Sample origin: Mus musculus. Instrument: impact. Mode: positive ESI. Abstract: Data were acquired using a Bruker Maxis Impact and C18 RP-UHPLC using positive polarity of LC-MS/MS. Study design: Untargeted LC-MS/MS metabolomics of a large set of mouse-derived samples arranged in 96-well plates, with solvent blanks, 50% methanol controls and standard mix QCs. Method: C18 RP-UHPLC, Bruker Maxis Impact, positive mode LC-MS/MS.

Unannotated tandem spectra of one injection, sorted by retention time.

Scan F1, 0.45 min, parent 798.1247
[160.073:100]  [161.077:15]  [177.100:24]  [178.103:2]  [622.026:21]  [623.032:4]

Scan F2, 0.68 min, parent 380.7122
[100.074:2]  [101.069:2]  [129.062:2]  [130.082:2]  [136.059:13]  [145.095:5]  [147.107:2]  [148.060:4]  [155.078:2]  [162.075:23]  [173.089:5]  [188.055:16]  [192.049:16]  [201.083:2]  [206.064:12]  [234.060:15]  [252.070:100]  [253.074:2]  [258.107:2]  [260.194:2]

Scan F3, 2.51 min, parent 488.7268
[120.078:100]  [121.082:16]  [129.064:13]  [140.078:5]  [141.096:4]  [173.054:7]  [175.115:17]  [177.099:16]  [178.102:4]  [213.134:4]  [231.057:4]  [255.142:43]  [256.148:5]  [272.169:10]  [276.129:7]  [288.081:9]  [326.184:9]  [343.205:29]  [344.210:4]  [359.118:4]  [360.118:4]  [458.233:14]

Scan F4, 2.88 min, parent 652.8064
[84.080:8]  [129.100:100]  [130.085:16]  [147.114:13]  [185.091:7]  [209.089:6]  [213.083:19]  [215.135:6]  [226.117:37]  [227.062:7]  [244.125:17]  [258.143:14]  [276.153:24]  [332.125:7]  [344.126:16]  [355.157:8]  [389.233:15]  [415.157:8]  [544.208:30]  [545.204:9]  [585.252:10]  [652.808:61]

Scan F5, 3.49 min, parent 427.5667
[84.081:5]  [86.094:11]  [102.053:6]  [120.078:100]  [121.079:6]  [129.100:41]  [130.084:6]  [130.103:7]  [144.077:10]  [147.110:6]  [162.089:9]  [191.118:8]  [197.129:9]  [207.109:43]  [208.115:8]  [209.097:9]  [215.134:20]  [226.117:11]  [244.128:13]  [244.163:17]  [249.122:10]  [277.114:6]

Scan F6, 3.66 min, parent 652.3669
[86.095:21]  [175.117:21]  [185.163:100]  [186.163:13]  [199.105:34]  [213.158:85]  [214.160:15]  [215.135:14]  [227.102:51]  [228.102:10]  [288.201:25]  [314.207:26]  [340.185:26]  [417.237:11]  [488.281:23]  [495.764:59]  [496.268:51]  [496.769:16]  [546.286:34]  [546.792:30]  [643.366:11]  [643.865:16]

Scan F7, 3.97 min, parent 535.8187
[126.019:11]  [133.088:5]  [148.002:100]  [177.109:5]  [338.257:5]  [462.271:7]  [463.265:6]  [480.272:7]  [484.250:13]  [502.257:23]  [503.260:8]  [520.269:8]

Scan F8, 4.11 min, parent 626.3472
[477.992:2]  [478.991:3]  [540.003:3]  [541.008:11]  [542.010:2]  [559.021:5]  [560.019:2]  [622.029:6]  [623.032:100]  [624.034:25]  [626.348:10]

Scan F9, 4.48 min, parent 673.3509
[120.078:27]  [128.068:75]  [129.071:7]  [156.064:46]  [185.163:7]  [216.093:10]  [233.166:10]  [255.142:23]  [259.110:81]  [260.112:17]  [261.103:10]  [261.154:11]  [272.169:39]  [287.104:100]  [289.107:7]  [372.243:7]  [429.204:8]  [434.175:46]  [435.176:12]  [485.284:9]  [547.260:13]  [586.331:10]

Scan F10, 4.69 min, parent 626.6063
[173.127:3]  [289.937:3]  [331.953:3]  [352.955:2]  [393.971:2]  [394.972:4]  [413.976:3]  [414.978:2]  [456.989:2]  [475.995:3]  [476.996:4]  [477.997:3]  [478.987:6]  [540.001:4]  [541.007:14]  [542.014:5]  [559.015:5]  [622.049:2]  [623.032:100]  [624.033:37]  [625.033:5]

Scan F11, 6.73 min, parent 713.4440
[371.164:3]  [713.444:100]

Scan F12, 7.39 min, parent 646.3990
[199.018:8]  [469.364:100]  [470.366:30]  [471.369:6]  [646.401:8]

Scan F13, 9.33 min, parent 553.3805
[298.344:3]  [550.628:65]  [551.633:33]  [553.381:100]

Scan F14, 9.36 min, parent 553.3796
[550.630:61]  [551.632:23]  [553.381:100]

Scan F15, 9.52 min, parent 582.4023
[558.030:4]  [582.402:100]

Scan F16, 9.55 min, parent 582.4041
[558.017:4]  [582.403:100]

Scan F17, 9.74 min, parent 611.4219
[611.424:100]

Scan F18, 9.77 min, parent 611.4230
[611.424:100]

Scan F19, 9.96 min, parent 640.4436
[640.445:100]

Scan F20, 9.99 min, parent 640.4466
[640.444:100]  [640.946:78]

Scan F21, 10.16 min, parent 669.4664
[669.465:100]  [669.905:4]

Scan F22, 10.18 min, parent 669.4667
[284.815:3]  [669.465:100]

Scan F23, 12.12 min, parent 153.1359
[96.080:5]  [111.088:10]  [125.106:9]  [153.136:100]
